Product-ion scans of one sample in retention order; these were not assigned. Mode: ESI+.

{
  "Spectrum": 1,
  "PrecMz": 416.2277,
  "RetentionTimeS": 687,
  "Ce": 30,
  "m_z": [88.112, 118.898, 155.129, 190.815, 221.836, 336.938],
  "height": [1000, 576, 535, 680, 545, 560]
}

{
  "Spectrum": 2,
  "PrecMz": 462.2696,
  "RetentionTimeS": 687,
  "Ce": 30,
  "m_z": [51.382, 52.858, 72.745, 82.162, 88.112, 92.041, 102.128, 123.409, 242.435, 410.513],
  "height": [647, 639, 651, 588, 1000, 650, 865, 640, 756, 628]
}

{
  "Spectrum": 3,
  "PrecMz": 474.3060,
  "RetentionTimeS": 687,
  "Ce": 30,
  "m_z": [55.113, 61.592, 77.401, 88.112, 161.496],
  "height": [498, 438, 389, 1000, 402]
}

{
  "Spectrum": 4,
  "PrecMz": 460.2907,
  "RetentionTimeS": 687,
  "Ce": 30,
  "m_z": [55.934, 66.939, 88.112, 119.085, 159.065, 361.850, 362.245],
  "height": [401, 340, 1000, 643, 898, 388, 407]
}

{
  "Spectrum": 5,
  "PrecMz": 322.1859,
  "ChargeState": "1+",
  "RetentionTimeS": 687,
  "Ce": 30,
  "m_z": [53.072, 63.516, 63.727, 66.135, 94.196, 117.099],
  "height": [782, 758, 1000, 797, 897, 803]
}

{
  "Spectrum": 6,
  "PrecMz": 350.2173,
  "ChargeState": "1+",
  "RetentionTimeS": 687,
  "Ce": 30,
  "m_z": [52.430, 70.388, 70.402, 79.243, 130.464, 202.920, 332.841],
  "height": [1000, 876, 873, 905, 851, 831, 911]
}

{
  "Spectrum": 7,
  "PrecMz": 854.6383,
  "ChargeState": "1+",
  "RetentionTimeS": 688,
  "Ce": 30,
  "m_z": [99.132, 130.867, 184.073, 427.068, 479.802, 539.751],
  "height": [106, 95, 1000, 114, 114, 119]
}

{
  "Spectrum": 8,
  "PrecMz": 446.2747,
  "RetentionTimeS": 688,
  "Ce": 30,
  "m_z": [55.846, 83.086, 88.112, 241.376],
  "height": [270, 296, 1000, 302]
}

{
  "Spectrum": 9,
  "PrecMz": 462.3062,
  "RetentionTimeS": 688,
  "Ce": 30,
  "m_z": [57.386, 61.345, 83.097, 95.458, 102.128, 124.291],
  "height": [576, 601, 620, 553, 1000, 617]
}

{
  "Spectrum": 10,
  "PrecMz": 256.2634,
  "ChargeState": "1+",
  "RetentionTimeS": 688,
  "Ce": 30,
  "m_z": [52.245, 69.764, 70.250, 88.974, 90.605, 182.372, 191.695, 207.465, 240.892, 256.262],
  "height": [216, 198, 178, 203, 220, 220, 218, 199, 240, 1000]
}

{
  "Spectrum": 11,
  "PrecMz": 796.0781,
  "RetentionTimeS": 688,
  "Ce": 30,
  "m_z": [86.096, 184.073],
  "height": [27, 1000]
}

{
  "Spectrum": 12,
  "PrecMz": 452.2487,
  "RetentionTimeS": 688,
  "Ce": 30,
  "m_z": [56.188, 99.637, 133.086, 147.644, 200.810, 288.456, 439.734],
  "height": [866, 751, 767, 882, 789, 1000, 725]
}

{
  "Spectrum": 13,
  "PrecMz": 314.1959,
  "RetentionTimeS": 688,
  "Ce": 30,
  "m_z": [53.461, 60.531, 72.210, 77.146, 79.670, 107.443, 229.227],
  "height": [939, 948, 852, 944, 1000, 874, 946]
}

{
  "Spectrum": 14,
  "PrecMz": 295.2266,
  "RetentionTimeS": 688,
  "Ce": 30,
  "m_z": [59.738, 80.527, 90.440, 113.141, 115.665, 123.081, 147.670],
  "height": [805, 748, 748, 714, 791, 1000, 663]
}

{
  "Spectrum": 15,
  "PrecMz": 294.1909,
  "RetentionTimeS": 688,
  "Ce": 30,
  "m_z": [62.892, 193.938, 255.179, 274.161],
  "height": [797, 871, 1000, 850]
}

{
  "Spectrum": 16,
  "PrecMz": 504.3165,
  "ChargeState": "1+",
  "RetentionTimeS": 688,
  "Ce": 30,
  "m_z": [56.068, 88.112, 117.933, 299.122, 312.273, 342.152, 501.602],
  "height": [441, 1000, 472, 427, 523, 448, 621]
}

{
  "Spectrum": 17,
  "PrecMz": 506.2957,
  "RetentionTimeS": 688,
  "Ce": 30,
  "m_z": [54.333, 59.399, 88.112, 209.844, 224.652],
  "height": [302, 302, 1000, 281, 287]
}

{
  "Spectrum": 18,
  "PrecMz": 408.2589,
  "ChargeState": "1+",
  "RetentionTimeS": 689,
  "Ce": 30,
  "m_z": [60.016, 92.508, 97.065, 191.521],
  "height": [704, 734, 1000, 790]
}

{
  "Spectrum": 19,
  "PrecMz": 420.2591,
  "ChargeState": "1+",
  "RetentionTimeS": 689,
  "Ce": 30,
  "m_z": [73.065, 78.707, 79.643, 104.719, 154.066, 167.720, 175.707, 294.549, 334.277],
  "height": [941, 937, 879, 867, 842, 966, 949, 850, 1000]
}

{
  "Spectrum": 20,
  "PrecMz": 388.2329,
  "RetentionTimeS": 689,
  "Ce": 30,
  "m_z": [64.704, 70.465, 88.112, 100.818, 103.467, 108.985, 111.367, 148.746, 160.614, 198.839],
  "height": [190, 192, 1000, 176, 190, 174, 193, 200, 188, 193]
}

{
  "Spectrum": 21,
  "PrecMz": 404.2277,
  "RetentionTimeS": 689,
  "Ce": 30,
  "m_z": [88.112, 89.834, 93.441, 95.503, 99.044, 111.857, 163.696, 222.716],
  "height": [1000, 437, 474, 393, 456, 363, 391, 402]
}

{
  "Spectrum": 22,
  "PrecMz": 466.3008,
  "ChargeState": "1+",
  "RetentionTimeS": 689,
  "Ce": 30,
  "m_z": [64.953, 283.263],
  "height": [826, 1000]
}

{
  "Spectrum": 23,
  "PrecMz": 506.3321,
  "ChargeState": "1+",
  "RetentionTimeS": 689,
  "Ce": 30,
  "m_z": [59.060, 84.981, 88.112, 203.232, 212.128],
  "height": [352, 300, 1000, 329, 322]
}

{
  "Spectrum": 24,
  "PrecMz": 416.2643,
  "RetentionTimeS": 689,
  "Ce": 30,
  "m_z": [59.060, 88.112, 92.904, 161.815, 324.074, 350.262, 396.011],
  "height": [548, 1000, 401, 433, 381, 365, 419]
}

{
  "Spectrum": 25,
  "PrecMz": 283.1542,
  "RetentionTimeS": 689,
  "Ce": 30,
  "m_z": [51.146, 67.473, 97.084, 104.992, 132.676],
  "height": [668, 777, 788, 1000, 717]
}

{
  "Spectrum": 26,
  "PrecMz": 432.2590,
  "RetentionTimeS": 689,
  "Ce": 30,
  "m_z": [86.422, 88.112, 91.978],
  "height": [190, 1000, 208]
}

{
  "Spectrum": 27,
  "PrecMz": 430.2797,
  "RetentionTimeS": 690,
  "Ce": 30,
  "m_z": [59.060, 63.992, 88.112, 123.078, 350.003],
  "height": [446, 315, 1000, 293, 295]
}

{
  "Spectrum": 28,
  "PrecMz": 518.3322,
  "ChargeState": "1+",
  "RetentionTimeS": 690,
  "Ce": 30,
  "m_z": [59.060, 88.112, 103.036, 118.107, 143.055, 210.238],
  "height": [1000, 695, 536, 512, 507, 573]
}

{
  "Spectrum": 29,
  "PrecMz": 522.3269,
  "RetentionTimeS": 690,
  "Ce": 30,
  "m_z": [97.066, 121.125, 143.073, 249.144],
  "height": [894, 1000, 861, 891]
}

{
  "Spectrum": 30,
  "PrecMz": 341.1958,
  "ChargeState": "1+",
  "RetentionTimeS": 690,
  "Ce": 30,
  "m_z": [69.070, 116.892, 306.157],
  "height": [853, 805, 1000]
}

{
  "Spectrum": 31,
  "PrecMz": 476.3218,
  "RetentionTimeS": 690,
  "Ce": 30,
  "m_z": [88.112, 163.106, 250.962, 321.388, 474.166],
  "height": [1000, 911, 936, 851, 831]
}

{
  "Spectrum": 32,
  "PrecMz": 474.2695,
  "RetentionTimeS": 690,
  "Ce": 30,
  "m_z": [58.410, 88.112, 91.267, 94.648, 102.128, 133.448, 197.078],
  "height": [359, 1000, 442, 362, 346, 339, 392]
}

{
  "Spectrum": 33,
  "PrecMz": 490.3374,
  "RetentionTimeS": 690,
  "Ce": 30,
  "m_z": [74.096, 88.112, 163.914, 196.798, 290.921, 310.794, 480.876],
  "height": [609, 1000, 552, 564, 598, 630, 539]
}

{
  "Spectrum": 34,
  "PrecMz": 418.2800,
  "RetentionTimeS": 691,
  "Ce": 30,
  "m_z": [88.112, 91.950, 161.891, 170.129],
  "height": [1000, 509, 570, 437]
}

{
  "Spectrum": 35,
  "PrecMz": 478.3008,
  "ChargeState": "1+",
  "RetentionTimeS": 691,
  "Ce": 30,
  "m_z": [53.640, 65.675, 73.426, 88.112, 90.293, 120.939, 163.114],
  "height": [173, 156, 143, 1000, 150, 146, 129]
}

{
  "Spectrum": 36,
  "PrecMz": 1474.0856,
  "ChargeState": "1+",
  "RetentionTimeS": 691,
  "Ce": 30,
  "m_z": [184.073, 185.076, 699.327, 758.579, 759.573, 1265.599],
  "height": [1000, 52, 36, 71, 52, 33]
}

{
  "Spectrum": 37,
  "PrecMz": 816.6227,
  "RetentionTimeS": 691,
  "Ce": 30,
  "m_z": [184.052, 184.073, 758.571],
  "height": [31, 1000, 83]
}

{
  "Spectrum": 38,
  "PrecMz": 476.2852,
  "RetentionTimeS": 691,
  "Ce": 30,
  "m_z": [59.060, 88.112, 266.162, 361.778],
  "height": [1000, 991, 581, 646]
}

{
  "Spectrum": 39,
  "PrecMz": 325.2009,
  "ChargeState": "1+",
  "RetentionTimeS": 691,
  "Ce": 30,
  "m_z": [79.216, 98.211, 125.138, 178.045, 231.586, 274.353],
  "height": [903, 815, 970, 834, 823, 1000]
}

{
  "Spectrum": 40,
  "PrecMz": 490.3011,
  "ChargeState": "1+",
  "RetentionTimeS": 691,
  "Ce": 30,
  "m_z": [88.112, 193.908],
  "height": [1000, 438]
}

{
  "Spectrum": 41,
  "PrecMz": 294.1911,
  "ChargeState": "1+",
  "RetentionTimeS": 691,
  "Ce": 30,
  "m_z": [56.412, 67.998, 280.910],
  "height": [857, 909, 1000]
}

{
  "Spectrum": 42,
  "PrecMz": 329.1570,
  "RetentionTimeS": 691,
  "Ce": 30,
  "m_z": [83.891, 156.008, 205.208, 329.159],
  "height": [769, 721, 776, 1000]
}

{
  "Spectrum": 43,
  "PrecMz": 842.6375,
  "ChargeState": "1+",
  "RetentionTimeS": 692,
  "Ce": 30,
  "m_z": [184.073, 253.272, 490.324, 607.925, 659.489, 743.923],
  "height": [1000, 52, 63, 43, 63, 47]
}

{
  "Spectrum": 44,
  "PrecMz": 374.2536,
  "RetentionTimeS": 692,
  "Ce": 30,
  "m_z": [56.814, 58.432, 71.687, 88.112, 111.191, 128.824, 164.922, 348.591],
  "height": [305, 309, 289, 1000, 297, 332, 304, 298]
}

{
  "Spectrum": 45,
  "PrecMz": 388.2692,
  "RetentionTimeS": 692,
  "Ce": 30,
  "m_z": [50.713, 52.640, 80.661, 88.112, 94.559, 178.708],
  "height": [257, 209, 222, 1000, 238, 233]
}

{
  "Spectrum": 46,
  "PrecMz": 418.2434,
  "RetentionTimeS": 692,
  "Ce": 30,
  "m_z": [56.075, 88.112, 114.055, 140.910],
  "height": [384, 1000, 331, 346]
}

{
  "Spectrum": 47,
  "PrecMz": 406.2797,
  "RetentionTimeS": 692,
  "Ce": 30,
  "m_z": [55.497, 88.112, 97.065, 110.789, 258.640, 289.055],
  "height": [967, 749, 1000, 727, 795, 799]
}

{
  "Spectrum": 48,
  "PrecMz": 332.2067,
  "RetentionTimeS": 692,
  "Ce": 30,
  "m_z": [52.972, 72.690, 92.105, 115.806, 131.646, 202.127, 229.413, 233.387, 235.592, 283.568],
  "height": [899, 991, 887, 1000, 988, 905, 931, 960, 855, 919]
}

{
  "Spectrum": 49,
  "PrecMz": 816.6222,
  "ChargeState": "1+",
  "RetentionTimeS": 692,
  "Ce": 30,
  "m_z": [86.096, 102.128, 146.981, 184.073, 185.076, 248.779, 316.043, 485.582, 635.504, 759.559],
  "height": [59, 26, 41, 1000, 141, 21, 24, 24, 55, 31]
}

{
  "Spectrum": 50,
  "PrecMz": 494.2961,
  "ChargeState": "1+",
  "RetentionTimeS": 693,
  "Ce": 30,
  "m_z": [107.972, 111.990, 115.910, 344.114, 444.790],
  "height": [1000, 877, 864, 920, 901]
}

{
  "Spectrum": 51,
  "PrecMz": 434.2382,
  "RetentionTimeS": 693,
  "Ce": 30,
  "m_z": [53.580, 61.531, 74.096, 77.433, 83.129, 88.112, 145.531, 298.514],
  "height": [367, 481, 617, 420, 433, 1000, 397, 381]
}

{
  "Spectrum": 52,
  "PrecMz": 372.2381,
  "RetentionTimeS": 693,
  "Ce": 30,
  "m_z": [74.096, 77.007, 88.112, 120.901, 267.760, 366.390],
  "height": [854, 731, 1000, 696, 761, 734]
}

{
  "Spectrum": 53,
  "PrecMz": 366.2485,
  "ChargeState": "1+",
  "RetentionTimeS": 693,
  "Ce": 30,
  "m_z": [180.930, 362.116],
  "height": [1000, 957]
}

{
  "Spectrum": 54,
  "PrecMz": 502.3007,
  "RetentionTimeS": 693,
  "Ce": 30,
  "m_z": [88.112, 93.959, 102.128, 434.018],
  "height": [1000, 583, 707, 783]
}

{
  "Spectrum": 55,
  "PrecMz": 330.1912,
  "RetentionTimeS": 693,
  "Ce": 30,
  "m_z": [74.508, 88.112, 104.157, 153.823, 181.351, 236.551, 274.838],
  "height": [817, 892, 750, 774, 1000, 810, 975]
}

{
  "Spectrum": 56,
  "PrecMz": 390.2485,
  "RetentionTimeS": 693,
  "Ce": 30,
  "m_z": [57.070, 88.112, 149.023, 167.035],
  "height": [226, 152, 1000, 207]
}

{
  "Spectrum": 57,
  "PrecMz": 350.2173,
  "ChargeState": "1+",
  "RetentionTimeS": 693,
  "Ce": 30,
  "m_z": [52.372, 61.355, 97.064, 231.687, 239.696],
  "height": [834, 1000, 803, 859, 776]
}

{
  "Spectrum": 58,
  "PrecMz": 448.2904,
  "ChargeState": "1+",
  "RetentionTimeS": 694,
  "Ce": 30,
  "m_z": [88.112, 93.926, 109.917, 236.207],
  "height": [1000, 313, 311, 348]
}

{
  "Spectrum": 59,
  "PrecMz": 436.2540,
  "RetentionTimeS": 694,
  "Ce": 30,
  "m_z": [71.085, 104.096, 149.023, 167.034, 187.862, 356.273, 378.100],
  "height": [163, 166, 1000, 250, 175, 170, 195]
}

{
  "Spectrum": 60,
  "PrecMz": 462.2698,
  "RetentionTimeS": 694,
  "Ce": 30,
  "m_z": [88.061, 88.112, 102.127, 346.051, 411.399],
  "height": [726, 949, 865, 781, 1000]
}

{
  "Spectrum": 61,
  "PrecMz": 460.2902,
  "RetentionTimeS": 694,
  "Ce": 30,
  "m_z": [56.974, 88.112, 159.065, 383.314, 452.755],
  "height": [476, 622, 1000, 540, 554]
}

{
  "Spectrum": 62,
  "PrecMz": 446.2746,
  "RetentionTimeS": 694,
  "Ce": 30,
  "m_z": [88.112, 109.065, 111.081, 165.868, 266.135, 378.261],
  "height": [1000, 436, 399, 401, 406, 387]
}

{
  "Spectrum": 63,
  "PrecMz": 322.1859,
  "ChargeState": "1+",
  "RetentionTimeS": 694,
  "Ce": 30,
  "m_z": [50.721, 53.467, 63.788, 65.409, 73.775, 77.646, 298.160],
  "height": [848, 900, 1000, 863, 764, 824, 886]
}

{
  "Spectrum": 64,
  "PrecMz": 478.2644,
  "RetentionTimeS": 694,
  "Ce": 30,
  "m_z": [88.112, 163.803, 169.584, 183.534, 203.546, 463.347],
  "height": [1000, 183, 188, 182, 182, 181]
}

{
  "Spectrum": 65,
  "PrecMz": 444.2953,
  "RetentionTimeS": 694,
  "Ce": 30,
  "m_z": [51.741, 53.775, 59.688, 63.969, 71.310, 88.112, 89.649, 90.774, 93.543],
  "height": [527, 605, 499, 517, 494, 1000, 542, 588, 541]
}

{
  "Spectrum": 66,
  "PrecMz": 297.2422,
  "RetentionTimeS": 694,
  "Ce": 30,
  "m_z": [66.828, 95.373, 98.513, 144.880, 211.168, 277.597],
  "height": [972, 1000, 938, 834, 820, 901]
}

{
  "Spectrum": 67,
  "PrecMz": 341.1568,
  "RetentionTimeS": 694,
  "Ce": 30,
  "m_z": [63.730, 76.169, 86.300, 150.646, 166.834, 183.557],
  "height": [703, 1000, 843, 782, 809, 954]
}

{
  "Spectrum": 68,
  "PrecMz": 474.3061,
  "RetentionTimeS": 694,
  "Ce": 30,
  "m_z": [61.991, 88.112, 111.265, 139.547, 281.350],
  "height": [530, 1000, 637, 559, 614]
}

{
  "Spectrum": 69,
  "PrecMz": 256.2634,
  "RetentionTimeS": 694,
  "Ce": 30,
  "m_z": [129.863, 130.081, 140.836, 156.166, 159.070, 256.263],
  "height": [246, 179, 153, 207, 176, 1000]
}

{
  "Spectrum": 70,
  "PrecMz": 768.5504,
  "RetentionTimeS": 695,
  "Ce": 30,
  "m_z": [86.096, 146.982, 162.984, 184.073, 442.677, 563.504, 585.482, 627.525, 709.479, 768.554],
  "height": [222, 1000, 67, 527, 89, 230, 502, 120, 232, 300]
}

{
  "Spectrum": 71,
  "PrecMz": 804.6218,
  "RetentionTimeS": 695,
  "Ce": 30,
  "m_z": [109.886, 116.064, 184.073, 392.750],
  "height": [106, 86, 1000, 101]
}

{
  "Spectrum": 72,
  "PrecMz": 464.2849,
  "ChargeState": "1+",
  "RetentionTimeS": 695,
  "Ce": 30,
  "m_z": [52.982, 63.383, 68.416, 102.893, 153.337],
  "height": [845, 1000, 878, 900, 841]
}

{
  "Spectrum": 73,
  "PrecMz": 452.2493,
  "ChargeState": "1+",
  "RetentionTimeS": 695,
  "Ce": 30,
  "m_z": [65.719, 67.632, 89.776, 139.037, 189.580, 248.182],
  "height": [759, 920, 862, 1000, 935, 932]
}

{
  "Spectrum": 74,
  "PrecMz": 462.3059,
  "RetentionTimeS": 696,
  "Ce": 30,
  "m_z": [88.112, 179.772, 184.142, 209.210, 293.460],
  "height": [1000, 467, 440, 452, 438]
}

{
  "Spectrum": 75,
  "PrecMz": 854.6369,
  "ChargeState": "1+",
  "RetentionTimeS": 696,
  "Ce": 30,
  "m_z": [97.677, 159.148, 184.072, 362.836],
  "height": [81, 103, 1000, 82]
}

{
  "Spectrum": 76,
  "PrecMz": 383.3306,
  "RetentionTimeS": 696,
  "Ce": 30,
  "m_z": [90.889, 96.904, 96.913, 102.128, 383.330],
  "height": [250, 216, 212, 280, 1000]
}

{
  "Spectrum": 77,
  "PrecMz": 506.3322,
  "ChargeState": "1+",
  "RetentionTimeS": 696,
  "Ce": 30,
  "m_z": [61.014, 167.203, 281.711, 409.727, 409.795],
  "height": [712, 656, 825, 715, 1000]
}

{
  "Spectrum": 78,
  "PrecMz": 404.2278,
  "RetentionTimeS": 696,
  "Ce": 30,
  "m_z": [88.112, 221.944, 310.858, 330.134],
  "height": [1000, 316, 324, 364]
}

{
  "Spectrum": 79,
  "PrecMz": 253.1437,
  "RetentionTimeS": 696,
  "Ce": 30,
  "m_z": [83.982, 86.983, 123.080, 245.856, 251.046],
  "height": [834, 848, 1000, 902, 950]
}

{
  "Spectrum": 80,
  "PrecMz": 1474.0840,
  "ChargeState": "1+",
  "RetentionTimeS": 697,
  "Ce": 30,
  "m_z": [184.073, 416.682, 757.758, 758.562, 970.837],
  "height": [1000, 58, 56, 153, 53]
}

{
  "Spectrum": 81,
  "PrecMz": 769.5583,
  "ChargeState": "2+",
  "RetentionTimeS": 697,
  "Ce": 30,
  "m_z": [184.073, 185.077, 490.330, 494.030, 586.490, 597.485, 710.480, 721.477, 769.554, 780.552],
  "height": [1000, 34, 98, 36, 102, 67, 64, 78, 76, 85]
}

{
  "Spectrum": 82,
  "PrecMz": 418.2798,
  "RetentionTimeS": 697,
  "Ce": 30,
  "m_z": [53.006, 59.060, 72.924, 88.112, 123.928, 134.009],
  "height": [336, 420, 407, 1000, 349, 383]
}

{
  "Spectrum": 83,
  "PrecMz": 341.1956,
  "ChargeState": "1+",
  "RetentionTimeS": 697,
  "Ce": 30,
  "m_z": [69.607, 103.157, 103.599, 223.725, 262.813],
  "height": [873, 889, 896, 785, 1000]
}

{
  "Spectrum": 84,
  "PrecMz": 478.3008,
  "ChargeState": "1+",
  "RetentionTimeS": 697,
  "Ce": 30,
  "m_z": [88.112, 142.895, 234.072, 426.966, 456.036],
  "height": [1000, 178, 192, 165, 189]
}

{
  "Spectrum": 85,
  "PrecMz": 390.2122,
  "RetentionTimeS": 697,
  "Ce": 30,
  "m_z": [74.984, 88.112, 149.023, 167.034],
  "height": [80, 275, 1000, 108]
}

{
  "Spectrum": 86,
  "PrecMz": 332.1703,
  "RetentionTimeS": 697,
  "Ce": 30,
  "m_z": [60.541, 86.416, 88.112, 89.347, 118.034, 163.178, 182.623],
  "height": [670, 704, 1000, 651, 748, 886, 817]
}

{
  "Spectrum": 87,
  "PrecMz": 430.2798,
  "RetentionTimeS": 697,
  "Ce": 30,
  "m_z": [64.711, 65.538, 88.112, 93.785, 103.562, 108.031],
  "height": [499, 531, 1000, 525, 536, 527]
}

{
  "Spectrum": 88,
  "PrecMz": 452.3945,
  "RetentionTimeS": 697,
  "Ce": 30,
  "m_z": [65.095, 89.060, 123.963, 133.085, 176.170],
  "height": [529, 1000, 508, 754, 511]
}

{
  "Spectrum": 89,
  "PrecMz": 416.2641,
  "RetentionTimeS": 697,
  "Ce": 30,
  "m_z": [50.936, 88.112, 197.132, 401.469],
  "height": [476, 1000, 532, 532]
}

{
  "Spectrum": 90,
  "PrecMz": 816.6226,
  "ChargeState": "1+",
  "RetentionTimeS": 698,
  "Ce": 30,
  "m_z": [184.073, 758.569],
  "height": [1000, 74]
}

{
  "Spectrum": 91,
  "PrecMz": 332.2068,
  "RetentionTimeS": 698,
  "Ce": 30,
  "m_z": [88.112, 115.074, 123.080, 169.086],
  "height": [1000, 624, 736, 858]
}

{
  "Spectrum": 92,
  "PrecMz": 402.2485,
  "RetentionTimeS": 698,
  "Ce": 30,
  "m_z": [54.111, 59.533, 88.112, 102.128, 103.605, 123.649],
  "height": [320, 257, 1000, 416, 348, 307]
}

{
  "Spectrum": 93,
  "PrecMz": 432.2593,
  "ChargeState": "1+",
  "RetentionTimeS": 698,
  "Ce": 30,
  "m_z": [56.657, 59.060, 72.336, 88.112, 138.731, 415.702],
  "height": [202, 242, 170, 1000, 190, 201]
}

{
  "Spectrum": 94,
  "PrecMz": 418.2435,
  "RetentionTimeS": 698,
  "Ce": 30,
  "m_z": [59.060, 70.105, 88.112, 196.197],
  "height": [477, 351, 1000, 305]
}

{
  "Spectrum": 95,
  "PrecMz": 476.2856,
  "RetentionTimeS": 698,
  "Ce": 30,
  "m_z": [59.060, 87.115, 88.112, 122.891, 151.022],
  "height": [750, 566, 1000, 567, 557]
}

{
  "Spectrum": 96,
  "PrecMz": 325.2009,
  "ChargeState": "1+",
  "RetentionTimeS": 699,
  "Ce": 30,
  "m_z": [67.520, 79.390, 200.505, 201.405, 220.348, 230.998, 313.345],
  "height": [948, 867, 943, 928, 889, 978, 1000]
}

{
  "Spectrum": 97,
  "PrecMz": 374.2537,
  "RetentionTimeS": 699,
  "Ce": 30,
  "m_z": [86.863, 88.112, 198.899, 226.265, 343.948],
  "height": [344, 1000, 344, 313, 363]
}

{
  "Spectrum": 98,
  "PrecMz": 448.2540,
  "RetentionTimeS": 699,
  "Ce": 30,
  "m_z": [53.308, 75.579, 88.112, 98.253, 110.803, 132.202],
  "height": [186, 235, 1000, 223, 193, 195]
}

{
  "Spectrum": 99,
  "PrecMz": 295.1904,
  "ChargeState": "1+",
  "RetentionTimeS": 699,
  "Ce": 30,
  "m_z": [53.944, 78.878],
  "height": [1000, 981]
}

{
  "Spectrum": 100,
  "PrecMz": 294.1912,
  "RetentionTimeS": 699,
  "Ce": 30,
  "m_z": [73.933, 97.041, 248.974, 279.021],
  "height": [1000, 881, 946, 1000]
}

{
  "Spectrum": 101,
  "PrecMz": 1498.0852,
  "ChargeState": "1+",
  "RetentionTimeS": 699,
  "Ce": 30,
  "m_z": [184.073, 536.149, 694.773, 758.568, 1417.659],
  "height": [1000, 64, 66, 100, 66]
}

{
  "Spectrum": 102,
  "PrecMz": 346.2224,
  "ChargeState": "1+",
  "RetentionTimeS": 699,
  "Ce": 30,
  "m_z": [74.097, 95.073, 164.875, 194.066],
  "height": [769, 760, 787, 1000]
}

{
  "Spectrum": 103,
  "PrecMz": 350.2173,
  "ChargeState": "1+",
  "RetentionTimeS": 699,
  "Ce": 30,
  "m_z": [52.517, 59.341, 61.364, 63.287],
  "height": [1000, 891, 852, 941]
}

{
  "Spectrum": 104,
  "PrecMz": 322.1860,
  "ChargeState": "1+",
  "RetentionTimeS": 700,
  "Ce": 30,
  "m_z": [97.203, 121.208, 140.676, 257.308],
  "height": [851, 939, 936, 1000]
}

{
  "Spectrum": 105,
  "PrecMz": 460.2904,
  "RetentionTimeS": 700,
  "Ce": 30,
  "m_z": [88.112, 102.127, 119.085, 123.081, 159.066, 420.434],
  "height": [837, 366, 1000, 500, 987, 416]
}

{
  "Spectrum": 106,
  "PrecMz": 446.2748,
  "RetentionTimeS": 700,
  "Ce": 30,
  "m_z": [58.906, 88.112, 425.061],
  "height": [252, 1000, 342]
}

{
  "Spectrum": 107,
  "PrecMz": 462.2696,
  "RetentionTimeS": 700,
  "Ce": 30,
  "m_z": [88.112, 97.064, 102.128, 113.997, 171.146],
  "height": [1000, 851, 790, 716, 589]
}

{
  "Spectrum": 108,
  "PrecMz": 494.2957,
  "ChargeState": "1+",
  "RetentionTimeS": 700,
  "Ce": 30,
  "m_z": [59.060, 64.951, 311.934, 350.367],
  "height": [1000, 679, 857, 749]
}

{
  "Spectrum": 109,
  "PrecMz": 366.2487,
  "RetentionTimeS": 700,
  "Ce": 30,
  "m_z": [70.459, 71.774, 95.915, 97.813, 129.566, 131.121, 132.251],
  "height": [854, 777, 827, 911, 1000, 762, 864]
}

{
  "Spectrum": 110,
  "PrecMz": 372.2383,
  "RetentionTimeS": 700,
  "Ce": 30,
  "m_z": [52.109, 64.709, 66.268, 67.257, 88.112, 114.522, 155.094, 347.775],
  "height": [193, 241, 235, 204, 1000, 265, 240, 249]
}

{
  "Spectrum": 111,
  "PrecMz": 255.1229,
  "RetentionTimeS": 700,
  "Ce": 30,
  "m_z": [51.232, 90.382, 103.082, 193.183],
  "height": [964, 893, 1000, 965]
}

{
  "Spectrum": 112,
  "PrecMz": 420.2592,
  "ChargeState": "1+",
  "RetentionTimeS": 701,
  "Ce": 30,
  "m_z": [59.060, 97.064, 99.044, 142.145, 300.741],
  "height": [865, 689, 1000, 655, 673]
}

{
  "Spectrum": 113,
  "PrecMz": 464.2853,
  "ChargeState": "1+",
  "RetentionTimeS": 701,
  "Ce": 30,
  "m_z": [59.060, 74.096, 88.112, 99.044],
  "height": [533, 1000, 542, 489]
}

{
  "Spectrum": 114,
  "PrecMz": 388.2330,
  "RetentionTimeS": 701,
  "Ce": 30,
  "m_z": [88.112, 371.412],
  "height": [1000, 198]
}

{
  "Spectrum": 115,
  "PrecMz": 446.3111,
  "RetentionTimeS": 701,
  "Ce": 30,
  "m_z": [56.071, 59.060, 88.112, 102.128, 131.128, 345.888],
  "height": [293, 385, 1000, 394, 310, 286]
}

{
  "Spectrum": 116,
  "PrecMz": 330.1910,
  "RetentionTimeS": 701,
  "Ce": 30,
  "m_z": [52.910, 74.096, 88.112, 88.999],
  "height": [763, 820, 1000, 766]
}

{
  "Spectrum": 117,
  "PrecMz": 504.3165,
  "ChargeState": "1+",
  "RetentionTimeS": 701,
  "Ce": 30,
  "m_z": [59.060, 88.112, 123.081, 138.147, 194.807, 203.891, 449.656],
  "height": [380, 1000, 267, 257, 299, 265, 319]
}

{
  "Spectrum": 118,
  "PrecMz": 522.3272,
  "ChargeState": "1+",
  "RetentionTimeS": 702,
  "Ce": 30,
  "m_z": [56.394, 56.449, 97.064, 123.080, 153.569, 166.416, 174.822, 179.316],
  "height": [927, 802, 1000, 836, 842, 992, 909, 971]
}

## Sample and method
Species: Caenorhabditis elegans
Instrument: Thermo Orbitrap ID-X Tribrid
Sample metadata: genotype: osm-8(dr170) mutant; method: positive mode lipidomics, C18; medium: NGM plates with OP50, 51 mM NaCl; time: day 1 adult; material: whole worms (day 1 adults); sample source: C.Elegans tissue
Study: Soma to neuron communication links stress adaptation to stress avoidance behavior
